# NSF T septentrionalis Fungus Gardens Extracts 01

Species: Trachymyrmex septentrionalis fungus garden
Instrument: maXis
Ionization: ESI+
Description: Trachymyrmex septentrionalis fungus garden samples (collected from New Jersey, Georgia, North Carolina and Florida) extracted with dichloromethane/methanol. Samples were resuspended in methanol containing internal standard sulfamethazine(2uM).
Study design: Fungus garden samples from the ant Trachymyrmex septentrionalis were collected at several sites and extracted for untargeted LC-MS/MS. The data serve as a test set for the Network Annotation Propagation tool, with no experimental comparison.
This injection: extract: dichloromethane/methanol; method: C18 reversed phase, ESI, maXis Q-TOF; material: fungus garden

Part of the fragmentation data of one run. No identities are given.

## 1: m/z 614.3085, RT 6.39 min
- +++ [> 50 %]: 180.063 337.273 338.271
- ++ [15–50 %]: 198.086 200.086 231.132 236.096 260.036 278.042 327.188 354.093 442.301 553.383 583.291 596.297 597.308 601.273
- + [≤ 15 %]: 273.128

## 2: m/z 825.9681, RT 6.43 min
- +++ [> 50 %]: 825.962
- + [≤ 15 %]: 195.139 307.092 359.088 373.189 375.148 385.199 397.209 419.095 429.135 431.241 477.220 518.036 603.356 653.246 748.093 803.188 822.019

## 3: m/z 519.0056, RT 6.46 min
- +++ [> 50 %]: 184.071
- ++ [15–50 %]: 180.986 191.145 222.984 306.154 337.267 339.281 355.697 363.149 367.076 395.482 416.992 440.218 467.318 474.186 486.324 499.242 517.344

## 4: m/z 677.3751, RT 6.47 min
- +++ [> 50 %]: 677.377
- + [≤ 15 %]: 202.051 237.071 259.048 305.101 331.192 404.745 411.234 464.100 470.286 515.327 535.469 577.329 578.321 578.353 644.354 662.415 673.433

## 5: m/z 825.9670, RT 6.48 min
- +++ [> 50 %]: 825.966
- + [≤ 15 %]: 189.124 325.143 335.002 366.078 389.282 401.218 425.218 433.189 436.263 441.178 460.431 506.112 558.232 610.316 746.256 822.371 823.465

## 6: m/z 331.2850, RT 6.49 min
- +++ [> 50 %]: 314.076
- ++ [15–50 %]: 271.061 315.079
- + [≤ 15 %]: 202.114 210.031 243.065 256.066 279.092 286.089 286.992 296.055 299.056 313.074 313.203 316.084 317.085 329.110 329.227

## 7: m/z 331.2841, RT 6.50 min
- +++ [> 50 %]: 314.078
- ++ [15–50 %]: 299.058 315.082 329.106
- + [≤ 15 %]: 177.164 199.048 225.052 245.072 246.838 284.065 284.951 285.084 286.080 300.058 313.083 313.199 313.320 316.080

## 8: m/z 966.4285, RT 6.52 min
- +++ [> 50 %]: 966.431
- ++ [15–50 %]: 229.195 346.217 426.332 448.704 461.713 906.416 907.410
- + [≤ 15 %]: 362.320 391.176 521.312 555.354 721.299 807.540 817.315 921.429 921.989 935.183

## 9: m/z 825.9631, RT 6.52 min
- +++ [> 50 %]: 825.967
- + [≤ 15 %]: 175.111 246.074 254.145 262.067 360.096 363.213 368.267 462.132 465.065 471.240 493.306 523.204 583.261 637.354 639.829 641.600 761.470

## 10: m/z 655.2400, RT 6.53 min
- +++ [> 50 %]: 524.242 551.230 568.231 595.219 611.246 637.232 655.234
- ++ [15–50 %]: 533.218 552.228 566.245 569.244 569.266 577.206 596.225 597.257 638.241 639.292 653.414

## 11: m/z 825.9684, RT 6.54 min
- +++ [> 50 %]: 825.970
- + [≤ 15 %]: 173.096 251.183 353.180 354.668 357.905 499.062 536.321 554.867 593.316 609.260 611.106 616.303 652.203 710.766 763.487 767.332 822.032

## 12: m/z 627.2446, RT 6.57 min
- +++ [> 50 %]: 549.212 607.252 609.238 625.263 627.249
- ++ [15–50 %]: 492.258 504.222 521.211 521.245 533.216 547.234 548.241 550.224 566.257 575.219 577.204 595.218 610.227

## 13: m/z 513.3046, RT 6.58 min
- +++ [> 50 %]: 513.301
- + [≤ 15 %]: 206.017 213.159 223.064 226.124 231.047 231.142 264.090 327.210 339.688 360.995 365.263 366.309 400.175 422.806 468.311 495.384 511.353

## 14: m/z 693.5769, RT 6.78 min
- +++ [> 50 %]: 393.313 411.322 693.571
- ++ [15–50 %]: 189.135 279.232 365.317 375.298 376.287 394.309 397.340 412.322 429.335 577.308 578.313 676.546 690.407 690.545 691.406

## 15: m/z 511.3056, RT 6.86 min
- +++ [> 50 %]: 184.076 337.277 339.290
- ++ [15–50 %]: 173.074 248.170 319.168 340.300 509.333
- + [≤ 15 %]: 185.098 199.020 238.139 247.233 361.204 364.236 451.307 492.344 508.270 509.447

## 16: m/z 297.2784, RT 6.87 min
- +++ [> 50 %]: 186.221 187.221 282.309
- ++ [15–50 %]: 181.159 201.052 214.167 266.171 277.170 277.214 284.139

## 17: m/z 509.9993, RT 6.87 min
- +++ [> 50 %]: 337.270
- ++ [15–50 %]: 247.242 265.252 297.277
- + [≤ 15 %]: 184.074 199.018 205.194 211.093 223.206 247.279 339.280 339.976 348.952 364.323 379.277 404.488 425.253 432.906

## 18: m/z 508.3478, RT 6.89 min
- +++ [> 50 %]: 247.237 265.255
- ++ [15–50 %]: 182.070 184.075 185.082 189.130 191.178 199.020 223.063 261.120 286.103 299.109 327.297 331.220 372.240 391.145 391.289 503.918

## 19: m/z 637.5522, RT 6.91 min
- +++ [> 50 %]: 224.082 233.088 266.261 305.269 334.120 355.294 382.155 383.184 475.314 566.220 568.214 579.248 580.232 581.289 592.247 594.273 621.258 635.471

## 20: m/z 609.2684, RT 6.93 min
- +++ [> 50 %]: 609.269
- ++ [15–50 %]: 240.185 351.296 377.163 514.960 547.017 549.224 551.238 566.239 592.259
- + [≤ 15 %]: 204.142 246.924 479.202 480.202 489.164 508.218 577.252 607.232

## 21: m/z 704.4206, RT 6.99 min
- +++ [> 50 %]: 704.419
- ++ [15–50 %]: 591.346
- + [≤ 15 %]: 238.130 268.143 293.093 365.146 394.090 429.155 441.178 474.258 503.314 508.211 521.754 553.434 561.478 570.046 701.410 701.496

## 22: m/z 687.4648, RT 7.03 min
- +++ [> 50 %]: 266.212 353.251 422.263
- ++ [15–50 %]: 231.168 238.220 256.126 284.219 335.236 394.270 404.255 423.269 440.283 441.285 521.334 539.334 579.343 670.432 678.373

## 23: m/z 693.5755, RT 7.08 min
- +++ [> 50 %]: 411.322
- ++ [15–50 %]: 375.298 393.313 397.338 429.332 693.575
- + [≤ 15 %]: 265.251 347.307 365.317 394.293 398.344 412.320 419.322 430.342 550.494 675.565 690.542 691.551

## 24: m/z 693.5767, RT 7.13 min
- +++ [> 50 %]: 375.302 394.291 411.323 429.327 693.571
- ++ [15–50 %]: 233.224 265.249 365.316 393.316 397.345 412.320 430.340 549.484 675.553
- + [≤ 15 %]: 376.284 395.294 398.349 690.547

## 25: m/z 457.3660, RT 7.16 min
- +++ [> 50 %]: 457.372
- ++ [15–50 %]: 189.166 191.182 217.157 235.169 303.232 421.339 439.359
- + [≤ 15 %]: 175.147 207.174 209.190 231.171 248.019 268.303 269.228 323.220 409.351 441.365

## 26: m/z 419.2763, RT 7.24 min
- +++ [> 50 %]: 419.277
- + [≤ 15 %]: 179.073 191.142 233.112 238.190 261.076 277.167 289.217 290.180 293.137 307.040 323.119 331.117 335.066 343.137 375.188 384.131 402.243

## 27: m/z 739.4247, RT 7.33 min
- +++ [> 50 %]: 739.425
- + [≤ 15 %]: 184.077 210.086 215.069 234.146 293.166 355.210 449.297 493.289 555.735 565.521 584.265 663.442 705.479 719.250 719.421 737.478 737.528

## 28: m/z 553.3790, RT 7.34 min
- +++ [> 50 %]: 553.380
- ++ [15–50 %]: 283.039 345.246 535.388 537.381 551.293 551.354
- + [≤ 15 %]: 199.145 204.129 222.138 269.151 295.061 359.243 453.348 468.057 503.056 514.362 521.377

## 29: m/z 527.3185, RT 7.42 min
- +++ [> 50 %]: 527.318
- + [≤ 15 %]: 186.128 190.053 199.153 201.123 204.085 231.050 233.075 305.218 308.292 337.301 379.285 391.199 400.328 433.487 446.162 453.314 469.287

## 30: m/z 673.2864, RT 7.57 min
- +++ [> 50 %]: 586.282 613.262 629.297 673.287
- ++ [15–50 %]: 386.310 444.168 504.176 514.253 535.457 537.256 584.270 587.287 595.267 613.302 641.283 655.278 656.277 671.461

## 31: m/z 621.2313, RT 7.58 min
- +++ [> 50 %]: 621.236
- ++ [15–50 %]: 351.298 352.279 369.303 489.194 517.221 544.205 545.219 547.230 548.237 549.212 563.234 577.246 579.247 579.745 593.236 603.219 605.228

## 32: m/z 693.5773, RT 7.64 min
- +++ [> 50 %]: 411.320 693.572
- ++ [15–50 %]: 365.315 375.303 376.295 393.308 394.295 397.337 412.327 429.328 430.336 549.491
- + [≤ 15 %]: 247.243 347.308 431.334 550.481 675.567 676.569

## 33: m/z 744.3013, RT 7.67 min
- +++ [> 50 %]: 591.258
- ++ [15–50 %]: 492.249 520.246 521.250 531.236 532.242 559.231 592.262
- + [≤ 15 %]: 460.223 461.230 493.253 505.224 506.224 519.242 560.240 593.269 685.293 744.291

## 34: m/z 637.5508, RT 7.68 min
- +++ [> 50 %]: 383.331 490.199 545.216 546.220 573.209 577.241 591.225 605.238
- ++ [15–50 %]: 314.283 351.295 352.278 377.315 578.253 579.265 606.247 607.257 635.350 635.421

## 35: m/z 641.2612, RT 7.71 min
- +++ [> 50 %]: 490.201 566.254 579.259 591.224 639.281
- ++ [15–50 %]: 491.207 567.259 580.262 592.227 607.254
- + [≤ 15 %]: 383.331 545.216 547.229 548.233 565.242 573.208 574.220 606.238

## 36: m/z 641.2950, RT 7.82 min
- +++ [> 50 %]: 641.296
- ++ [15–50 %]: 639.242
- + [≤ 15 %]: 383.328 493.191 508.247 535.229 552.236 553.242 567.222 567.259 579.226 581.278 582.250 582.284 593.238 594.247 609.271 610.277

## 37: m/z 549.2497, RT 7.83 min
- +++ [> 50 %]: 549.250
- ++ [15–50 %]: 521.257 522.260
- + [≤ 15 %]: 184.071 253.187 433.196 449.234 450.243 461.203 463.210 475.217 493.266 494.267 503.245 504.250 523.257 533.247 534.256

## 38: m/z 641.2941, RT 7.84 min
- +++ [> 50 %]: 641.295
- ++ [15–50 %]: 493.187 552.236 639.247
- + [≤ 15 %]: 494.181 503.205 504.214 508.250 535.231 536.244 553.244 563.228 567.229 579.228 580.226 581.269 595.254 609.272

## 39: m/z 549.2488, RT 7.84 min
- +++ [> 50 %]: 549.247
- ++ [15–50 %]: 521.260 522.260 533.252
- + [≤ 15 %]: 183.115 184.066 221.235 235.136 411.363 448.230 461.208 463.204 478.236 478.271 493.278 494.267 496.283 547.343

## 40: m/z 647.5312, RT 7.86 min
- +++ [> 50 %]: 369.309 647.526
- ++ [15–50 %]: 203.086 237.220 297.085 334.121 351.299 352.284 397.228 475.379 506.297 533.450 560.744 578.216 628.266 630.500 645.402 645.460

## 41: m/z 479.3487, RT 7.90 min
- +++ [> 50 %]: 479.342
- ++ [15–50 %]: 185.132 190.171 209.115 268.975 299.062 325.290
- + [≤ 15 %]: 172.074 191.168 209.026 227.179 228.182 257.235 268.960 369.045 416.283 441.335 477.321

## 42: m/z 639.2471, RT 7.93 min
- +++ [> 50 %]: 561.211 561.250 579.222 580.233 621.247 639.245
- ++ [15–50 %]: 351.298 355.287 383.327 384.337 517.218 518.247 534.222 535.231 552.236 562.218 565.242 622.235

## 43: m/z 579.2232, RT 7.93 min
- +++ [> 50 %]: 517.224 535.226 579.224
- ++ [15–50 %]: 518.214 519.201 551.230
- + [≤ 15 %]: 215.140 215.173 239.087 329.228 339.190 377.278 402.225 478.198 480.504 517.332 521.279 563.216

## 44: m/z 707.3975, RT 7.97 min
- +++ [> 50 %]: 707.398
- + [≤ 15 %]: 184.075 211.092 216.075 234.234 285.179 295.158 365.267 413.258 487.159 669.515 670.514 670.550 685.564 687.632 690.550 705.403 705.477

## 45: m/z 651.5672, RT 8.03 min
- +++ [> 50 %]: 351.300 352.287 369.311
- ++ [15–50 %]: 237.217 333.290 353.287 370.317 387.319 397.346 566.246 635.279 651.568
- + [≤ 15 %]: 334.313 575.220 593.244 605.239 607.247 637.272

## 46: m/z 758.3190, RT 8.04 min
- +++ [> 50 %]: 184.072 605.274 758.317
- ++ [15–50 %]: 520.250 606.281
- + [≤ 15 %]: 185.076 460.221 487.209 492.252 505.218 519.227 521.250 522.255 523.466 545.257 607.286 699.319 713.958

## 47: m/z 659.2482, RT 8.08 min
- +++ [> 50 %]: 659.250
- ++ [15–50 %]: 490.199 491.205 492.205 523.238 606.242 607.248
- + [≤ 15 %]: 341.220 385.307 522.226 524.233 577.242 599.222 605.238 620.277 627.223 641.241 656.298

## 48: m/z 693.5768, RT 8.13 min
- +++ [> 50 %]: 411.320 429.335 549.486 550.488 693.573
- ++ [15–50 %]: 261.222 365.316 375.301 376.294 393.310 394.300 397.339 412.318
- + [≤ 15 %]: 334.311 395.304 430.344 551.487 691.479

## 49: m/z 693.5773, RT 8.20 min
- +++ [> 50 %]: 411.322 549.487 550.492 693.574
- ++ [15–50 %]: 237.222 265.250 365.313 375.299 393.314 394.295 412.316 429.333 430.335
- + [≤ 15 %]: 219.208 239.234 397.338 413.327 675.567

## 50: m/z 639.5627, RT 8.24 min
- +++ [> 50 %]: 383.326 401.333 621.238 637.276
- ++ [15–50 %]: 365.318 384.327 467.202 491.243 502.194 521.219 552.237 577.241 578.252 579.217 619.251 622.248 637.463 639.568

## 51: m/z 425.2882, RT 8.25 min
- +++ [> 50 %]: 425.289
- + [≤ 15 %]: 179.100 187.149 189.090 193.086 201.166 223.068 228.175 231.166 243.987 257.241 271.202 276.145 282.180 290.194 322.291 341.243 378.353

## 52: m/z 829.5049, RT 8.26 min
- +++ [> 50 %]: 829.505
- ++ [15–50 %]: 184.071 825.977
- + [≤ 15 %]: 213.158 251.210 276.197 295.157 451.231 489.182 519.298 599.511 705.517 711.527 812.561 825.467 826.967 827.610 827.961

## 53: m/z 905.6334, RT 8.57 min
- +++ [> 50 %]: 405.311 407.329
- ++ [15–50 %]: 187.144 201.164 202.164 203.142 203.175 205.159 219.173 245.155 249.151 406.319 423.331 433.307 451.323 452.329 469.335 903.628

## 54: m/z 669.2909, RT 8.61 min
- +++ [> 50 %]: 549.247 593.238 635.254
- ++ [15–50 %]: 494.230 517.225 550.254 551.263 575.227 594.236 595.244 607.251 608.260 619.252 636.253 637.268 667.271 669.290
- + [≤ 15 %]: 518.225

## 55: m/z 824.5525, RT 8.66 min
- +++ [> 50 %]: 335.255 822.008
- ++ [15–50 %]: 184.071 195.000 199.144 245.154 259.204 300.237 333.244 590.482 610.746 611.477 767.545 783.449 821.451 821.530 821.582 822.579

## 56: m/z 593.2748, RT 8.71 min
- +++ [> 50 %]: 591.259 593.274
- + [≤ 15 %]: 195.088 205.193 277.214 460.209 473.238 490.272 531.235 532.243 533.253 534.259 559.238 559.373 562.214 565.279 575.281 590.578

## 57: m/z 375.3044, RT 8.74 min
- +++ [> 50 %]: 209.130 249.163 250.172 375.307
- ++ [15–50 %]: 193.102 195.118 207.123 208.122 211.150 221.133 223.148 235.149 236.151 251.177
- + [≤ 15 %]: 206.106 210.141 234.140 360.285

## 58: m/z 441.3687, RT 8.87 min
- +++ [> 50 %]: 175.143 193.106 198.137 201.157 214.165 215.178 215.198 218.193 255.203 257.152 261.151 261.216 296.298 302.254 383.324 409.345 423.367 425.359

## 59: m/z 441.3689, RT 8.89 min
- +++ [> 50 %]: 197.127 200.141 207.174 208.043 229.164 311.238 405.345 425.341
- ++ [15–50 %]: 174.145 187.146 189.160 191.183 283.243 287.238 295.974 336.766 352.278 387.385

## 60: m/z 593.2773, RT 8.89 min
- +++ [> 50 %]: 593.277
- ++ [15–50 %]: 533.252
- + [≤ 15 %]: 231.101 257.153 307.121 317.075 345.206 451.383 459.368 460.246 519.232 534.255 535.407 561.240 591.266 591.331 591.438 591.567

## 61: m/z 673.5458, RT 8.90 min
- +++ [> 50 %]: 673.554
- ++ [15–50 %]: 391.300 535.474 575.499 670.943
- + [≤ 15 %]: 186.034 201.044 367.245 377.329 378.312 397.335 536.468 576.503 577.503 593.010 641.521 670.462 671.481

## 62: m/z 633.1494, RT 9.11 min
- +++ [> 50 %]: 545.252 630.275 633.148
- ++ [15–50 %]: 225.046 283.044 285.006 286.008 287.007 293.175 356.075 357.070 361.022 477.325 563.265 605.279 629.264 631.287
- + [≤ 15 %]: 300.067

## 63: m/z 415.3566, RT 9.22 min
- +++ [> 50 %]: 379.336 397.351
- ++ [15–50 %]: 175.113 199.148 229.158 243.177 254.197 289.255 341.288 380.341 398.352
- + [≤ 15 %]: 176.039 205.190 211.171 215.151 273.190 275.205 318.275

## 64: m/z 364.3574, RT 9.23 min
- +++ [> 50 %]: 282.277 364.354
- + [≤ 15 %]: 170.149 181.158 184.209 212.207 218.114 224.230 240.266 247.242 265.248 275.215 283.287 284.294 292.045 294.275 308.297 351.055

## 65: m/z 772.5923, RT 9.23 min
- +++ [> 50 %]: 275.236 292.263 300.289
- ++ [15–50 %]: 184.074 257.227 274.251 276.240 280.262 293.268 301.291 364.321 557.505 574.516 575.520 592.532
- + [≤ 15 %]: 282.279 310.275 392.361

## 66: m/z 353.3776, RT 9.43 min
- +++ [> 50 %]: 270.279
- ++ [15–50 %]: 264.110 271.282
- + [≤ 15 %]: 177.165 250.163 254.249 267.194 272.020 299.090 306.080 337.073 351.283

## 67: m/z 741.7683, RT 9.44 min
- +++ [> 50 %]: 603.535
- ++ [15–50 %]: 177.096 263.143 268.269 318.164 353.387 371.403 427.291 511.161 525.402 528.451 597.473 598.484 601.520 602.535 604.538 685.499 739.500

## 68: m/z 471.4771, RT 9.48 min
- +++ [> 50 %]: 469.386
- ++ [15–50 %]: 375.392 417.448 418.462
- + [≤ 15 %]: 179.178 192.061 197.138 207.208 217.196 231.173 263.269 267.268 294.286 375.423 418.431 435.457 436.457 469.274

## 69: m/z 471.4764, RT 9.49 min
- +++ [> 50 %]: 469.387
- ++ [15–50 %]: 417.442
- + [≤ 15 %]: 178.050 179.178 193.194 207.209 211.203 221.226 244.177 253.191 319.348 357.886 361.383 375.403 418.447 435.454 451.359 456.415

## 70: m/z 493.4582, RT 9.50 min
- +++ [> 50 %]: 493.458
- + [≤ 15 %]: 193.087 357.341 365.825 381.234 416.351 417.357 430.203 439.805 451.350 457.450 470.366 472.385 490.329 490.403 491.365 491.398 491.429

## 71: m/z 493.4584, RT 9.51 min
- +++ [> 50 %]: 493.459
- + [≤ 15 %]: 171.112 177.061 243.182 267.141 269.039 278.079 325.980 359.334 368.240 382.237 400.164 435.413 440.300 455.439 459.373 465.933 491.329

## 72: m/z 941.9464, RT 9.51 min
- +++ [> 50 %]: 417.444 453.464
- ++ [15–50 %]: 183.106 198.087 201.123 291.302 306.982 311.197 327.371 351.356 418.441 435.452 454.459 563.502 922.557 938.577 939.618 939.713

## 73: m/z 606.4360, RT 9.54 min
- +++ [> 50 %]: 322.164
- ++ [15–50 %]: 276.161 323.166 547.268 606.432
- + [≤ 15 %]: 235.133 304.152 305.170 416.279 434.291 435.295 447.224 494.313 531.237 546.413 547.417 548.264 604.581

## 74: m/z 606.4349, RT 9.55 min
- +++ [> 50 %]: 322.165
- ++ [15–50 %]: 276.159 304.153 434.292 606.437
- + [≤ 15 %]: 235.125 258.153 286.143 323.164 324.174 388.280 416.280 435.292 494.308 546.415 547.269 547.409 548.273
